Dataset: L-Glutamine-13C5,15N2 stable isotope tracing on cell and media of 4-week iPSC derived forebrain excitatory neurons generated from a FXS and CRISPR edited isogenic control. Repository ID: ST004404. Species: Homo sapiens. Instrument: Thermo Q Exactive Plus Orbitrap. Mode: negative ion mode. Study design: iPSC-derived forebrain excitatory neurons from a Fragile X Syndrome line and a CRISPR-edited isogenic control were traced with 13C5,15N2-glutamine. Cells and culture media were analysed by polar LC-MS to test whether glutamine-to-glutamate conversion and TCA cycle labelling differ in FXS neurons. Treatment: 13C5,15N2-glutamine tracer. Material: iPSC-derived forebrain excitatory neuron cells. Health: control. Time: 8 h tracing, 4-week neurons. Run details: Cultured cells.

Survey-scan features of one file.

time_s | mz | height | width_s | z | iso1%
97 | 92.013 | 8.6e4 | 17 | - | -
98 | 227.105 | 1.5e5 | 12 | - | -
98 | 131.060 | 1.0e5 | 17 | - | -
101 | 117.020 | 2.7e5 | 4 | - | -
101 | 104.024 | 2.1e5 | 16 | - | -
101 | 106.043 | 9.9e4 | 7 | - | -
116 | 315.075 | 2.1e5 | 12 | - | -
117 | 297.047 | 6.0e5 | 12 | - | -
117 | 149.009 | 4.7e5 | 12 | - | -
117 | 166.040 | 4.0e5 | 12 | - | -
117 | 240.058 | 3.7e5 | 10 | - | -
117 | 224.027 | 2.8e5 | 10 | 1 | 3
117 | 241.056 | 2.3e5 | 14 | - | -
117 | 447.135 | 5.5e5 | 8 | 1 | 19
117 | 371.066 | 1.2e5 | 11 | 1 | 24
117 | 298.046 | 1.1e5 | 13 | - | -
118 | 314.078 | 2.5e5 | 11 | - | -
120 | 117.020 | 3.4e5 | 7 | - | -
120 | 252.073 | 1.3e5 | 9 | - | -
120 | 85.003 | 9.7e4 | 6 | - | -
120 | 225.186 | 9.3e4 | 7 | 1 | 7
121 | 236.096 | 3.7e5 | 8 | 1 | 18
121 | 374.245 | 3.0e5 | 9 | 1 | 24
121 | 213.186 | 1.7e5 | 12 | - | -
121 | 109.051 | 1.0e5 | 7 | - | -
123 | 199.170 | 5.4e5 | 13 | 1 | 14
123 | 265.108 | 2.0e5 | 8 | - | -
123 | 197.154 | 9.3e4 | 9 | - | -
123 | 353.049 | 6.4e5 | 10 | 1 | 19
124 | 269.140 | 2.7e5 | 8 | 1 | 18
126 | 211.134 | 1.8e5 | 9 | - | -
126 | 158.027 | 9.3e4 | 6 | - | -
126 | 387.100 | 9.1e4 | 7 | 1 | 15
126 | 428.114 | 9.0e4 | 9 | 1 | 16
127 | 171.138 | 5.6e5 | 13 | - | -
127 | 253.145 | 2.9e5 | 8 | 1 | 7
127 | 185.154 | 1.9e5 | 19 | - | -
128 | 209.154 | 1.6e5 | 9 | - | -
130 | 249.089 | 1.4e5 | 22 | - | -
130 | 280.096 | 1.1e5 | 9 | - | -
130 | 280.132 | 1.1e5 | 7 | - | -
130 | 256.084 | 9.1e4 | 9 | - | -
130 | 699.217 | 1.3e5 | 6 | - | -
131 | 184.062 | 7.4e5 | 26 | - | -
131 | 174.078 | 7.0e5 | 11 | - | -
131 | 150.030 | 6.9e5 | 11 | - | -
131 | 120.019 | 6.8e5 | 11 | - | -
131 | 164.046 | 6.7e5 | 19 | - | -
131 | 152.046 | 6.5e5 | 10 | - | -
131 | 117.020 | 6.5e5 | 11 | - | -
131 | 212.094 | 6.4e5 | 11 | - | -
131 | 135.030 | 6.3e5 | 11 | - | -
131 | 94.003 | 6.2e5 | 10 | - | -
131 | 119.060 | 6.2e5 | 20 | - | -
131 | 174.066 | 6.0e5 | 11 | - | -
131 | 200.094 | 6.0e5 | 32 | - | -
131 | 89.013 | 5.9e5 | 20 | - | -
131 | 156.056 | 5.9e5 | 19 | - | -
131 | 166.061 | 5.8e5 | 11 | - | -
131 | 160.062 | 5.8e5 | 10 | - | -
131 | 188.057 | 5.6e5 | 20 | - | -
131 | 158.071 | 5.4e5 | 20 | - | -
131 | 203.093 | 5.2e5 | 20 | - | -
131 | 162.078 | 5.0e5 | 17 | - | -
131 | 191.057 | 4.9e5 | 22 | - | -
131 | 159.030 | 4.7e5 | 11 | - | -
131 | 179.057 | 4.7e5 | 10 | - | -
131 | 98.035 | 4.4e5 | 10 | - | -
131 | 188.093 | 4.3e5 | 33 | - | -
131 | 100.998 | 4.3e5 | 10 | - | -
131 | 169.051 | 4.1e5 | 20 | - | -
131 | 158.035 | 4.1e5 | 20 | - | -
131 | 140.045 | 4.1e5 | 11 | - | -
131 | 148.062 | 3.9e5 | 11 | - | -
131 | 239.105 | 3.8e5 | 13 | - | -
131 | 193.072 | 3.7e5 | 13 | - | -
131 | 241.084 | 3.7e5 | 7 | 1 | 4
131 | 104.024 | 3.7e5 | 10 | - | -
131 | 137.046 | 3.6e5 | 11 | - | -
131 | 185.046 | 3.6e5 | 13 | - | -
131 | 230.104 | 3.5e5 | 13 | 1 | 4
131 | 143.035 | 3.5e5 | 17 | - | -
131 | 135.019 | 3.4e5 | 20 | - | -
131 | 115.014 | 3.4e5 | 11 | - | -
131 | 177.041 | 3.3e5 | 11 | - | -
131 | 172.051 | 3.3e5 | 11 | - | -
131 | 242.105 | 3.3e5 | 7 | - | -
131 | 97.003 | 3.2e5 | 10 | - | -
131 | 146.046 | 3.0e5 | 9 | - | -
131 | 115.029 | 3.0e5 | 23 | - | -
131 | 229.084 | 2.8e5 | 11 | - | -
131 | 224.094 | 2.8e5 | 14 | - | -
131 | 226.073 | 2.7e5 | 17 | - | -
131 | 190.062 | 2.7e5 | 9 | - | -
131 | 213.078 | 2.7e5 | 24 | - | -
131 | 118.004 | 2.6e5 | 11 | - | -
131 | 149.035 | 2.6e5 | 13 | - | -
131 | 227.105 | 2.5e5 | 7 | - | -
131 | 170.046 | 2.5e5 | 11 | - | -
131 | 187.073 | 2.5e5 | 20 | - | -
